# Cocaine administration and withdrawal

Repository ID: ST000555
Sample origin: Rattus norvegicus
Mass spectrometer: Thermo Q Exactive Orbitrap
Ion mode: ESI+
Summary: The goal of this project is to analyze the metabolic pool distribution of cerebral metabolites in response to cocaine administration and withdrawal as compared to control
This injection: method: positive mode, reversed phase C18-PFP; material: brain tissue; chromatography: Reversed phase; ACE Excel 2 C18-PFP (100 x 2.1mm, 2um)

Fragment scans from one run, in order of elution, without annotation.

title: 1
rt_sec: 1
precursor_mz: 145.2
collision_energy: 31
mz_values: [85.1, 86.2, 99.2, 103.2, 127.1]
intensity_values: [100.0, 6.1, 3.6, 5.2, 50.7]

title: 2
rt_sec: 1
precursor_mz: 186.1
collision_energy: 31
mz_values: [77.2, 95.0, 104.1, 110.1, 120.1, 123.2, 139.1, 140.1, 142.9, 149.2, 151.0, 153.1, 157.1, 158.1, 167.1, 168.3, 169.1, 170.0]
intensity_values: [6.5, 9.0, 10.2, 49.8, 13.6, 17.6, 15.9, 9.7, 15.0, 6.5, 12.5, 6.6, 20.8, 6.6, 77.7, 52.4, 65.3, 100.0]

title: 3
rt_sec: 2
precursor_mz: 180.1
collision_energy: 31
mz_values: [105.2, 123.2, 132.1, 133.1, 134.1, 135.1, 137.3, 138.2, 145.1, 147.0, 151.1, 152.2, 153.1, 161.1, 162.1, 163.2, 164.1, 165.1]
intensity_values: [4.0, 3.8, 7.7, 53.5, 63.2, 12.7, 3.9, 15.8, 5.7, 4.5, 9.3, 19.6, 2.9, 11.9, 48.5, 100.0, 3.5, 3.3]

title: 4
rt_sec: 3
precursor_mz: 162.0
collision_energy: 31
mz_values: [87.1, 91.1, 104.9, 114.9, 116.2, 117.1, 119.1, 121.1, 130.1, 131.3, 132.0, 133.2, 134.2, 135.1, 143.1, 144.0, 145.1, 146.0]
intensity_values: [7.2, 6.6, 14.7, 11.7, 20.9, 19.8, 30.3, 13.5, 12.6, 8.7, 18.3, 13.3, 13.1, 9.7, 41.6, 100.0, 68.6, 9.9]

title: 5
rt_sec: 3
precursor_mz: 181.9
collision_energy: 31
mz_values: [123.2, 133.2, 134.1, 135.1, 136.2, 138.2, 139.2, 153.1, 154.2, 162.0, 163.1, 164.0, 165.0]
intensity_values: [2.5, 48.3, 100.0, 41.0, 5.9, 9.5, 3.0, 3.6, 8.5, 4.0, 11.9, 25.3, 3.5]

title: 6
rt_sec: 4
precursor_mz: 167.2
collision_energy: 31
mz_values: [95.1, 105.2, 107.2, 109.1, 111.2, 120.1, 121.1, 122.1, 123.1, 124.1, 125.1, 135.1, 138.1, 139.1, 140.2, 148.2, 149.1, 150.1]
intensity_values: [5.7, 13.0, 16.2, 8.6, 6.1, 28.1, 100.0, 10.2, 22.9, 8.6, 16.3, 8.9, 15.2, 37.2, 9.0, 17.1, 86.3, 23.5]

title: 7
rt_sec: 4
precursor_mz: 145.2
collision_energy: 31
mz_values: [85.1, 86.1, 99.2, 103.1, 127.1]
intensity_values: [100.0, 5.5, 3.5, 4.2, 46.6]

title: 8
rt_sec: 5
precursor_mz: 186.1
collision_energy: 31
mz_values: [95.1, 104.2, 110.1, 120.1, 123.2, 138.2, 139.1, 140.1, 142.5, 143.2, 149.2, 151.1, 157.1, 158.2, 167.1, 168.3, 169.1, 170.1]
intensity_values: [9.2, 8.3, 43.3, 9.8, 13.1, 6.3, 17.3, 5.9, 5.9, 11.5, 7.8, 10.4, 20.8, 5.5, 65.2, 46.4, 61.5, 100.0]

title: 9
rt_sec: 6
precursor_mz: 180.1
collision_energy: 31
mz_values: [105.2, 121.2, 132.3, 133.2, 134.1, 135.1, 137.2, 138.2, 145.1, 147.0, 148.0, 151.0, 152.1, 153.2, 161.2, 162.1, 163.1, 165.2]
intensity_values: [3.0, 3.1, 6.5, 51.7, 72.0, 16.5, 3.3, 17.8, 4.5, 2.3, 2.5, 10.1, 13.9, 2.7, 12.8, 37.9, 100.0, 2.8]

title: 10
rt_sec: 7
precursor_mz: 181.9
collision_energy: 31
mz_values: [123.2, 133.1, 134.1, 135.1, 136.1, 138.1, 139.2, 153.2, 154.1, 161.0, 162.0, 163.1, 164.0, 165.1]
intensity_values: [2.6, 52.2, 100.0, 43.7, 5.4, 8.8, 3.1, 3.0, 8.3, 2.6, 3.4, 11.5, 23.7, 3.3]

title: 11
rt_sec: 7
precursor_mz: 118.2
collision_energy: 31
mz_values: [58.2, 59.2, 72.1, 73.2, 75.1, 76.2, 86.1, 87.2, 89.2, 90.2, 91.1, 99.0, 100.1, 101.0, 118.2]
intensity_values: [3.7, 4.1, 100.0, 3.0, 6.5, 3.5, 2.4, 2.5, 2.2, 11.0, 5.1, 5.5, 38.1, 14.1, 9.3]

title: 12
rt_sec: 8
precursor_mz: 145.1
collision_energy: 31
mz_values: [85.1, 86.1, 99.2, 103.2, 127.1]
intensity_values: [100.0, 5.7, 3.6, 4.7, 46.9]

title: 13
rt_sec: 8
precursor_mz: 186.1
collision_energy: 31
mz_values: [77.1, 95.2, 104.2, 110.1, 111.2, 120.1, 123.1, 139.2, 140.2, 143.0, 149.1, 151.1, 157.1, 158.1, 167.1, 168.3, 169.1, 170.0]
intensity_values: [4.6, 8.8, 9.6, 37.8, 7.4, 13.6, 17.2, 14.8, 5.6, 17.5, 4.7, 9.3, 15.5, 6.5, 68.7, 40.5, 66.0, 100.0]

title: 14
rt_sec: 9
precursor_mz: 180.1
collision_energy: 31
mz_values: [105.1, 123.2, 132.0, 133.1, 134.2, 135.2, 137.1, 138.2, 145.1, 147.1, 150.1, 151.0, 152.1, 153.1, 161.1, 162.1, 163.1, 164.2]
intensity_values: [4.2, 2.2, 7.6, 51.5, 59.9, 14.9, 4.1, 12.2, 3.8, 2.4, 2.4, 10.1, 17.5, 2.9, 13.8, 40.7, 100.0, 2.9]

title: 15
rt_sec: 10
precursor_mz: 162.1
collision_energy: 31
mz_values: [73.0, 87.1, 105.1, 115.0, 116.1, 117.1, 119.1, 121.2, 129.8, 131.1, 132.0, 133.1, 134.1, 135.1, 143.0, 144.0, 145.1, 146.0]
intensity_values: [5.6, 8.1, 17.8, 11.4, 10.7, 20.4, 25.6, 14.2, 12.3, 5.6, 23.0, 11.1, 8.5, 11.5, 37.7, 100.0, 48.2, 9.8]

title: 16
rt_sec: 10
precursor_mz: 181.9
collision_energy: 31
mz_values: [123.2, 133.2, 134.1, 135.1, 136.2, 138.1, 139.2, 153.0, 154.1, 161.1, 162.1, 163.2, 164.0, 165.1]
intensity_values: [2.3, 54.1, 100.0, 44.9, 4.9, 11.7, 2.9, 3.2, 9.5, 2.8, 3.2, 13.7, 22.7, 2.9]

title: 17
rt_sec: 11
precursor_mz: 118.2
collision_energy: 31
mz_values: [58.1, 59.3, 71.5, 72.1, 73.1, 75.1, 76.1, 86.2, 89.1, 90.2, 91.2, 99.2, 100.1, 101.2, 118.2]
intensity_values: [4.1, 4.5, 6.3, 100.0, 2.5, 7.0, 3.9, 5.1, 2.1, 9.0, 3.5, 8.0, 39.0, 13.3, 9.5]

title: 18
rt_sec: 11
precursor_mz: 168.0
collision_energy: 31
mz_values: [97.3, 105.1, 107.2, 109.2, 111.1, 121.1, 122.1, 123.2, 124.3, 125.1, 126.1, 135.1, 139.1, 140.1, 148.2, 149.1, 150.0, 151.1]
intensity_values: [4.5, 10.2, 8.9, 7.2, 5.0, 40.6, 21.1, 15.5, 4.1, 13.1, 7.7, 4.8, 26.2, 34.6, 6.0, 47.0, 100.0, 51.1]

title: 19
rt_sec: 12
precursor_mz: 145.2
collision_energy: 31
mz_values: [85.1, 86.2, 99.1, 103.2, 127.1]
intensity_values: [100.0, 5.8, 3.7, 4.7, 48.7]

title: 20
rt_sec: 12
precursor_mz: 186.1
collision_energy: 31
mz_values: [77.1, 95.1, 104.1, 110.1, 111.2, 120.1, 123.2, 138.2, 139.1, 140.2, 143.0, 151.1, 157.1, 158.2, 167.1, 168.3, 169.1, 170.0]
intensity_values: [7.9, 7.2, 11.7, 52.3, 7.0, 10.6, 14.1, 8.4, 15.4, 9.2, 16.4, 10.4, 23.5, 7.2, 80.0, 38.6, 64.2, 100.0]

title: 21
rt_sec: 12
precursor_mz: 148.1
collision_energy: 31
mz_values: [85.1, 87.2, 88.2, 101.1, 102.1, 119.1, 121.1, 129.1, 130.1, 131.2]
intensity_values: [3.7, 2.0, 4.8, 10.4, 43.3, 2.4, 4.7, 41.7, 100.0, 7.3]

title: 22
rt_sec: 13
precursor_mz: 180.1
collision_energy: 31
mz_values: [105.2, 123.1, 132.2, 133.1, 134.2, 135.1, 137.2, 138.2, 145.1, 147.1, 151.0, 152.1, 153.1, 161.2, 162.1, 163.1, 164.4, 165.3]
intensity_values: [4.4, 3.4, 6.5, 60.5, 72.4, 14.5, 3.3, 20.3, 5.4, 2.8, 10.0, 17.7, 2.7, 16.3, 46.0, 100.0, 3.9, 2.7]

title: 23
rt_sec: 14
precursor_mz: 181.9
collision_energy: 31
mz_values: [105.2, 133.2, 134.1, 135.1, 136.1, 138.2, 153.1, 154.2, 162.0, 163.2, 164.0, 165.1]
intensity_values: [2.6, 56.4, 100.0, 44.4, 8.0, 12.5, 2.7, 7.8, 3.8, 16.6, 22.2, 3.6]

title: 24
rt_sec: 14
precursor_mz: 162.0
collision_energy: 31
mz_values: [87.2, 97.1, 105.1, 115.0, 116.1, 117.2, 119.0, 121.1, 130.0, 131.2, 132.0, 133.2, 134.1, 135.2, 143.0, 144.0, 145.1, 146.0]
intensity_values: [10.1, 9.1, 21.2, 18.8, 14.0, 21.1, 30.1, 13.7, 10.0, 10.7, 23.2, 9.6, 13.7, 9.6, 46.6, 100.0, 51.1, 15.9]

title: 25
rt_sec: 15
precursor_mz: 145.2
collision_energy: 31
mz_values: [85.1, 86.1, 99.1, 103.1, 127.1]
intensity_values: [100.0, 6.1, 3.8, 4.6, 48.6]

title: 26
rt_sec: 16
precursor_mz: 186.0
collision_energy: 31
mz_values: [95.1, 104.1, 110.0, 111.2, 120.1, 123.2, 138.2, 139.1, 140.1, 143.1, 149.1, 151.1, 157.1, 158.2, 167.1, 168.2, 169.1, 170.0]
intensity_values: [8.9, 10.7, 47.1, 5.6, 13.8, 15.6, 6.2, 13.9, 8.5, 18.6, 7.0, 9.9, 17.9, 7.8, 74.9, 46.6, 66.2, 100.0]

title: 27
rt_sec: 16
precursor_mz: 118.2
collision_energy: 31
mz_values: [58.3, 59.2, 72.1, 73.2, 75.1, 76.1, 86.1, 87.1, 90.1, 91.2, 99.0, 100.1, 101.1, 118.2]
intensity_values: [3.2, 2.6, 100.0, 3.2, 6.3, 3.0, 3.0, 2.4, 10.0, 3.2, 3.5, 34.9, 16.5, 8.3]

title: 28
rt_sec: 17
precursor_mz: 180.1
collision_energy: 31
mz_values: [105.1, 123.2, 132.0, 133.1, 134.1, 135.2, 137.3, 138.2, 145.1, 147.0, 151.1, 152.1, 161.1, 162.1, 163.1, 164.2, 165.2]
intensity_values: [2.6, 2.8, 4.8, 46.7, 57.0, 16.5, 3.5, 17.7, 3.5, 2.1, 8.6, 18.2, 12.2, 39.3, 100.0, 3.6, 3.5]

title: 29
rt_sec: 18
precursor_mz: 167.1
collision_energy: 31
mz_values: [105.0, 107.2, 109.2, 111.2, 120.1, 121.2, 122.3, 123.2, 124.3, 125.2, 135.0, 137.2, 138.2, 139.1, 140.2, 148.1, 149.1, 150.1]
intensity_values: [13.5, 15.5, 10.2, 6.3, 46.0, 92.9, 6.5, 20.7, 8.4, 13.0, 10.5, 5.0, 22.9, 44.6, 5.9, 12.0, 100.0, 13.0]

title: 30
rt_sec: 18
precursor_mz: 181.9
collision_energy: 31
mz_values: [123.2, 133.2, 134.2, 135.1, 136.1, 138.2, 139.2, 149.0, 153.1, 154.2, 160.9, 162.0, 163.1, 164.0, 165.1]
intensity_values: [2.4, 48.7, 100.0, 46.0, 5.7, 9.8, 2.9, 2.9, 3.2, 8.4, 2.3, 3.3, 14.6, 26.5, 4.1]
